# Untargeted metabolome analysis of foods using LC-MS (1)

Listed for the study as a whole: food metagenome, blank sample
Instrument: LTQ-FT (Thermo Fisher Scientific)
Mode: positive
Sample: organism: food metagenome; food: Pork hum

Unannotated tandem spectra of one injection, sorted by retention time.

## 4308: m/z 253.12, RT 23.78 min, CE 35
120.05 / 16%
136.21 / 1%
162.10 / 2%
182.06 / 100%
207.13 / 13%
210.06 / 2%
226.27 / 2%
229.71 / 2%
235.05 / 30%
243.93 / 5%

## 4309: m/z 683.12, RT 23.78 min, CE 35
306.12 / 17%
403.95 / 9%
412.39 / 3%
426.09 / 2%
434.25 / 21%
463.32 / 3%
514.11 / 14%
532.10 / 100%
571.46 / 3%
572.11 / 19%
585.14 / 59%
599.66 / 4%
612.13 / 4%
625.04 / 6%
626.05 / 4%
662.84 / 2%
665.15 / 20%
665.77 / 4%

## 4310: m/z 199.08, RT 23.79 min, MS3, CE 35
155.10 / 9%
171.00 / 100%

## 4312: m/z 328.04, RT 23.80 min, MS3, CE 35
229.23 / 80%
281.38 / 3%
282.08 / 47%
283.15 / 28%
300.13 / 6%
309.97 / 100%

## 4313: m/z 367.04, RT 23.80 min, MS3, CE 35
185.37 / 16%
286.77 / 11%
310.04 / 100%
339.07 / 15%

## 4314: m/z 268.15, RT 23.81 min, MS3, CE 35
110.22 / 2%
120.96 / 1%
184.11 / 1%
212.05 / 100%
252.14 / 10%

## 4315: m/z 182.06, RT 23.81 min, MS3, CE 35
136.02 / 18%
165.03 / 100%

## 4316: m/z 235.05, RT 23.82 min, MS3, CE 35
120.03 / 100%
138.26 / 2%
207.08 / 11%
217.06 / 38%
218.36 / 4%

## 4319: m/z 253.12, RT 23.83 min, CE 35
119.97 / 6%
135.99 / 1%
182.07 / 100%
207.03 / 16%
207.63 / 1%
229.82 / 1%
235.07 / 16%
236.17 / 2%

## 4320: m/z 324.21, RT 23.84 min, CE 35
211.91 / 2%
268.23 / 100%
275.66 / 1%
296.39 / 1%
314.87 / 1%

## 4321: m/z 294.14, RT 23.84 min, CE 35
103.15 / 2%
119.98 / 8%
125.98 / 1%
130.00 / 6%
147.00 / 45%
165.08 / 2%
170.82 / 1%
189.19 / 1%
200.77 / 1%
248.01 / 3%
248.74 / 2%
257.42 / 3%
259.20 / 15%
276.11 / 28%
277.11 / 100%
285.27 / 3%
294.03 / 2%

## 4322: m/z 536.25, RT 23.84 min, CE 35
187.18 / 9%
215.01 / 25%
286.08 / 22%
302.13 / 26%
304.09 / 22%
321.60 / 14%
322.29 / 18%
385.16 / 28%
397.63 / 7%
403.16 / 16%
415.48 / 7%
420.66 / 10%
429.89 / 8%
448.82 / 17%
459.20 / 11%
500.27 / 100%
503.08 / 26%
518.28 / 33%

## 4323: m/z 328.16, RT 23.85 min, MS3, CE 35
212.80 / 2%
229.03 / 70%
282.03 / 36%
282.72 / 6%
294.50 / 4%
299.97 / 4%
310.21 / 100%

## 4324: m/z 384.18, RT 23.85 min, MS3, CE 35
156.84 / 5%
174.03 / 70%
282.23 / 7%
310.18 / 54%
356.03 / 2%
367.15 / 100%
372.20 / 3%

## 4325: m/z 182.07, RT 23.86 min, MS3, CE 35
136.02 / 16%
165.04 / 100%

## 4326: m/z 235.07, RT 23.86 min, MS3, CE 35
119.01 / 10%
119.88 / 100%
163.99 / 9%
169.73 / 30%
207.05 / 100%
217.04 / 16%
218.23 / 10%

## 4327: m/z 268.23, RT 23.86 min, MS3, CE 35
212.06 / 100%
252.24 / 7%

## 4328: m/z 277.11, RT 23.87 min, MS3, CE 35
120.08 / 100%
147.80 / 4%
166.07 / 8%
247.86 / 5%
249.10 / 31%
260.13 / 98%

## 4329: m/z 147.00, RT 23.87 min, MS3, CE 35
100.83 / 1%
130.01 / 100%

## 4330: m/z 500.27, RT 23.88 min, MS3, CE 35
187.23 / 3%
240.20 / 4%
286.15 / 100%
438.60 / 3%
482.44 / 6%

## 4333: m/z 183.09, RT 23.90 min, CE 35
68.97 / 1%
110.94 / 1%
128.95 / 11%
141.94 / 7%
146.90 / 54%
164.90 / 100%
166.01 / 1%

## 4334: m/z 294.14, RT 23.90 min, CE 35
119.89 / 7%
129.95 / 7%
146.93 / 34%
165.05 / 3%
249.17 / 3%
259.07 / 8%
260.17 / 4%
276.14 / 15%
277.18 / 100%
285.29 / 2%

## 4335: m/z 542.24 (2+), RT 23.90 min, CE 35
452.50 / 9%
460.83 / 40%
464.93 / 10%
473.80 / 18%
483.06 / 55%
499.17 / 10%
511.67 / 14%
518.58 / 12%
522.95 / 9%
524.70 / 41%
525.89 / 9%
533.33 / 100%
533.95 / 35%
572.25 / 12%
805.50 / 12%
823.40 / 23%
946.49 / 11%
964.51 / 13%

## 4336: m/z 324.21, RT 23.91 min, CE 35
212.30 / 1%
268.16 / 100%
299.74 / 1%
318.19 / 1%

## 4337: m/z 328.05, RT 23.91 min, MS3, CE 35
211.20 / 2%
229.04 / 100%
261.64 / 3%
282.16 / 48%
283.09 / 53%
299.96 / 5%
310.08 / 67%

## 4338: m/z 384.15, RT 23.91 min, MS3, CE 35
156.69 / 10%
171.29 / 8%
174.13 / 21%
255.15 / 2%
310.04 / 48%
357.98 / 2%
367.13 / 100%

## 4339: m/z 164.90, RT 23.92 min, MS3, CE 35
82.93 / 2%
110.82 / 4%
126.54 / 2%
128.88 / 21%
146.91 / 100%

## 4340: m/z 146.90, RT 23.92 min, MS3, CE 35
68.95 / 100%
129.08 / 20%

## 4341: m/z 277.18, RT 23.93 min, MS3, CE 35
105.96 / 1%
119.87 / 85%
148.06 / 4%
165.98 / 6%
233.28 / 2%
249.07 / 25%
260.10 / 100%

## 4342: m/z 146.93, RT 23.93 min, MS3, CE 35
130.00 / 100%

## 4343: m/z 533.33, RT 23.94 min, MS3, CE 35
261.51 / 25%
279.38 / 29%
288.72 / 17%
319.58 / 41%
354.18 / 52%
354.80 / 26%
385.17 / 26%
385.94 / 46%
403.27 / 19%
442.78 / 24%
444.25 / 16%
451.84 / 68%
483.06 / 41%
493.40 / 43%
498.66 / 25%
511.33 / 100%
524.48 / 50%
525.14 / 43%

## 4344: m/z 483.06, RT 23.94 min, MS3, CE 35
262.03 / 20%
331.09 / 5%
401.31 / 52%
457.36 / 34%
460.53 / 45%
473.80 / 100%

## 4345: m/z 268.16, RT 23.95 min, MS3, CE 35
212.11 / 100%
252.14 / 4%

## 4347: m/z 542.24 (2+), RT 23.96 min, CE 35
261.09 / 6%
460.83 / 27%
461.44 / 15%
464.78 / 7%
468.87 / 6%
473.83 / 20%
482.84 / 25%
511.30 / 9%
524.42 / 14%
525.19 / 10%
533.48 / 100%
748.50 / 9%
805.49 / 13%
823.47 / 18%
824.61 / 8%
920.55 / 7%
964.52 / 21%
965.53 / 9%

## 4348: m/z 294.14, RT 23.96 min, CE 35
120.02 / 6%
129.96 / 8%
146.98 / 25%
165.03 / 3%
249.15 / 2%
259.06 / 10%
260.10 / 3%
276.08 / 16%
277.18 / 100%
285.11 / 4%

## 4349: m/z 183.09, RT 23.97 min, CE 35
128.96 / 12%
141.91 / 6%
146.84 / 52%
165.01 / 100%

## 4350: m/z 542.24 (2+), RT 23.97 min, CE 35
261.02 / 18%
456.08 / 18%
461.12 / 33%
473.75 / 38%
474.62 / 19%
483.00 / 71%
502.54 / 14%
511.64 / 11%
524.67 / 19%
533.41 / 100%
534.26 / 11%
571.69 / 11%
638.47 / 11%
748.48 / 23%
823.62 / 32%
921.64 / 10%
964.67 / 10%
965.67 / 11%

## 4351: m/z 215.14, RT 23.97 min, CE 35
115.93 / 100%
169.05 / 8%
194.57 / 2%

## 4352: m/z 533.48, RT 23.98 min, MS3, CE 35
199.13 / 33%
261.22 / 69%
318.21 / 15%
429.32 / 10%
439.40 / 23%
452.40 / 39%
455.89 / 19%
464.95 / 100%
468.70 / 9%
473.83 / 41%
482.87 / 77%
490.94 / 10%
502.34 / 60%
502.96 / 50%
506.45 / 15%
511.40 / 81%
515.20 / 36%
525.08 / 49%

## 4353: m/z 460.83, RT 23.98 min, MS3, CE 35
199.05 / 3%
217.20 / 6%
383.36 / 52%
392.40 / 34%
401.28 / 91%
402.11 / 57%
403.15 / 10%
410.46 / 23%
411.13 / 24%
429.90 / 54%
442.83 / 25%
451.71 / 100%
452.38 / 95%

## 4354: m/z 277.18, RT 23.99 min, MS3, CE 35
102.97 / 1%
120.03 / 100%
129.99 / 1%
130.77 / 2%
148.03 / 9%
157.71 / 3%
249.20 / 29%
259.19 / 4%
260.07 / 75%

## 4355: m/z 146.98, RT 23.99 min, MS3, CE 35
130.02 / 100%

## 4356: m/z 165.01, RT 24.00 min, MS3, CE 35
55.54 / 2%
68.76 / 2%
99.18 / 1%
128.83 / 22%
136.89 / 1%
146.89 / 100%

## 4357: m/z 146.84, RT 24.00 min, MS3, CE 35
68.94 / 100%
128.94 / 37%

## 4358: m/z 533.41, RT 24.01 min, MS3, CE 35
261.03 / 19%
343.47 / 19%
363.49 / 10%
367.56 / 18%
394.16 / 22%
428.73 / 11%
430.49 / 14%
451.82 / 26%
456.55 / 17%
464.79 / 11%
465.61 / 10%
472.77 / 18%
473.85 / 39%
502.36 / 11%
511.44 / 100%
515.73 / 13%
524.31 / 41%
525.22 / 11%

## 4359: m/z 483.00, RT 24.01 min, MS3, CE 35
327.63 / 4%
362.17 / 5%
374.82 / 8%
400.58 / 2%
409.27 / 6%
418.88 / 6%
445.39 / 3%
456.17 / 14%
459.77 / 17%
465.02 / 35%
468.84 / 25%
472.25 / 3%
473.70 / 100%
474.58 / 19%

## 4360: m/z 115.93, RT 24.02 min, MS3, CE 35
69.85 / 100%

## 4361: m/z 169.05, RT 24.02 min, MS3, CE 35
80.26 / 3%
124.99 / 100%

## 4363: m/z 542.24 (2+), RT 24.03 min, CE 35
261.19 / 10%
455.96 / 14%
460.92 / 46%
465.28 / 40%
473.78 / 42%
483.16 / 67%
511.44 / 35%
524.20 / 24%
524.94 / 12%
529.21 / 10%
533.29 / 100%
533.93 / 53%
534.84 / 31%
748.40 / 12%
805.41 / 18%
823.47 / 53%
964.49 / 45%
965.52 / 10%

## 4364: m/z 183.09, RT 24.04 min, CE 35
110.99 / 1%
128.98 / 12%
141.91 / 6%
146.92 / 49%
164.93 / 100%

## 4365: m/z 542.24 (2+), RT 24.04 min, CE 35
460.94 / 24%
464.72 / 4%
465.49 / 7%
468.83 / 4%
474.03 / 15%
482.80 / 17%
483.42 / 19%
511.45 / 12%
524.59 / 9%
525.37 / 4%
533.47 / 100%
534.32 / 8%
748.61 / 5%
805.46 / 7%
823.46 / 14%
824.60 / 7%
964.47 / 16%
965.92 / 6%

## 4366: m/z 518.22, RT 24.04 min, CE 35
377.91 / 2%
412.69 / 1%
455.61 / 1%
460.27 / 3%
460.93 / 5%
469.43 / 100%
500.34 / 1%
509.80 / 11%

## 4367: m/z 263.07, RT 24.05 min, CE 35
142.08 / 3%
169.93 / 26%
187.92 / 1%
199.01 / 1%
227.02 / 15%
245.01 / 100%

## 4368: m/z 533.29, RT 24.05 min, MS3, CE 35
213.40 / 6%
217.17 / 18%
283.76 / 34%
367.12 / 32%
394.24 / 54%
403.33 / 69%
409.41 / 20%
416.22 / 48%
429.97 / 25%
451.94 / 100%
464.92 / 34%
473.89 / 18%
484.88 / 22%
502.67 / 29%
511.40 / 90%
515.30 / 15%
524.27 / 29%
525.04 / 26%

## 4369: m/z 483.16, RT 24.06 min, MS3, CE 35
216.99 / 16%
261.16 / 10%
298.53 / 5%
366.18 / 9%
409.41 / 23%
472.38 / 9%
474.02 / 100%
481.45 / 4%

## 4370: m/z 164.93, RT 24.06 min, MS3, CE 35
69.08 / 2%
91.16 / 1%
110.42 / 2%
111.06 / 1%
119.01 / 1%
128.92 / 40%
136.96 / 2%
146.90 / 100%

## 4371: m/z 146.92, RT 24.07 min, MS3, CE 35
68.96 / 100%
88.63 / 6%
110.76 / 7%
128.83 / 28%

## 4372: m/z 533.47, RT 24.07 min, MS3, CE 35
261.17 / 24%
262.12 / 4%
300.25 / 6%
362.33 / 4%
394.90 / 6%
403.36 / 32%
451.77 / 15%
456.25 / 8%
464.80 / 7%
482.65 / 6%
483.47 / 29%
484.86 / 5%
502.39 / 16%
503.19 / 8%
511.40 / 100%
516.39 / 15%
524.39 / 27%
525.04 / 23%

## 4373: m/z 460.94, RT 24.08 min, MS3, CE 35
240.01 / 53%
328.43 / 42%
336.89 / 100%
384.23 / 72%
392.45 / 37%
401.97 / 54%
451.97 / 90%

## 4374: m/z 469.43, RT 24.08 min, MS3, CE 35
156.00 / 5%
277.92 / 3%
377.84 / 22%
384.30 / 5%
399.07 / 3%
401.53 / 4%
403.56 / 6%
412.25 / 27%
412.86 / 12%
417.68 / 4%
425.32 / 7%
426.72 / 21%
445.83 / 7%
446.44 / 7%
452.01 / 27%
454.35 / 6%
460.60 / 100%
461.40 / 21%

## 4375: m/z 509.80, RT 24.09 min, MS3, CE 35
150.01 / 30%
452.11 / 38%
460.82 / 100%

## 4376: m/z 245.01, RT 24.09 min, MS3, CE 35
141.91 / 18%
169.93 / 100%
188.21 / 1%
199.08 / 8%
227.04 / 100%

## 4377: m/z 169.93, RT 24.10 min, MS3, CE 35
141.92 / 100%

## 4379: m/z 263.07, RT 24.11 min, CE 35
142.02 / 3%
159.99 / 1%
169.87 / 28%
199.02 / 3%
217.07 / 1%
226.99 / 19%
227.93 / 1%
245.01 / 100%
246.88 / 1%

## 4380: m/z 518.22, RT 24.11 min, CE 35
258.04 / 2%
378.34 / 2%
405.33 / 1%
412.46 / 2%
417.85 / 4%
434.17 / 2%
460.68 / 6%
461.38 / 2%
469.30 / 100%
469.93 / 31%
481.28 / 4%
500.54 / 3%
501.50 / 1%
506.64 / 4%
509.82 / 7%

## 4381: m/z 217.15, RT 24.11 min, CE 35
71.96 / 100%
117.99 / 25%
120.93 / 1%
142.93 / 2%
155.08 / 2%
158.98 / 1%
169.04 / 2%
171.05 / 71%
173.03 / 3%
188.86 / 8%
193.65 / 4%
199.04 / 75%

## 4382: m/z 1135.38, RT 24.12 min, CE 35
378.35 / 31%
504.91 / 20%
514.77 / 46%
771.89 / 26%
1118.90 / 100%

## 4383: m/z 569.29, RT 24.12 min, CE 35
196.86 / 6%
226.05 / 12%
323.35 / 2%
356.27 / 4%
370.39 / 3%
373.31 / 55%
405.18 / 3%
410.10 / 2%
422.40 / 20%
440.74 / 4%
470.34 / 100%
496.61 / 4%
539.12 / 3%
543.78 / 4%
546.45 / 3%
551.51 / 5%
552.57 / 5%
557.76 / 4%

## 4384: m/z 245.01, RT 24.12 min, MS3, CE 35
142.03 / 7%
169.83 / 100%
180.92 / 1%
188.12 / 2%
199.00 / 4%
201.05 / 2%
226.94 / 92%

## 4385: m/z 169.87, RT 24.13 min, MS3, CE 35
142.01 / 100%

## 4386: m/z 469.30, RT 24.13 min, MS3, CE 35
207.13 / 5%
210.31 / 7%
227.19 / 5%
255.20 / 6%
377.89 / 15%
395.42 / 5%
412.70 / 11%
413.37 / 4%
417.69 / 4%
425.39 / 13%
426.40 / 11%
429.52 / 3%
438.08 / 5%
443.20 / 6%
446.21 / 11%
452.29 / 50%
455.36 / 3%
460.86 / 100%

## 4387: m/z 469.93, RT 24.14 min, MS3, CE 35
255.04 / 3%
377.86 / 5%
384.12 / 5%
403.53 / 5%
412.37 / 28%
417.32 / 3%
421.84 / 4%
425.40 / 5%
426.32 / 14%
438.41 / 3%
446.23 / 12%
447.00 / 7%
450.04 / 3%
452.04 / 28%
452.75 / 3%
456.01 / 9%
460.78 / 100%
461.44 / 13%

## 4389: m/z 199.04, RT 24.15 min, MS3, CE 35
83.05 / 31%
155.36 / 27%
171.05 / 100%

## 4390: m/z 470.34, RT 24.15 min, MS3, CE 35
211.97 / 3%
226.20 / 11%
258.03 / 75%
258.76 / 9%
276.49 / 20%
305.16 / 22%
323.17 / 19%
356.25 / 14%
373.32 / 100%
424.27 / 14%
425.24 / 14%
452.17 / 24%
452.81 / 14%
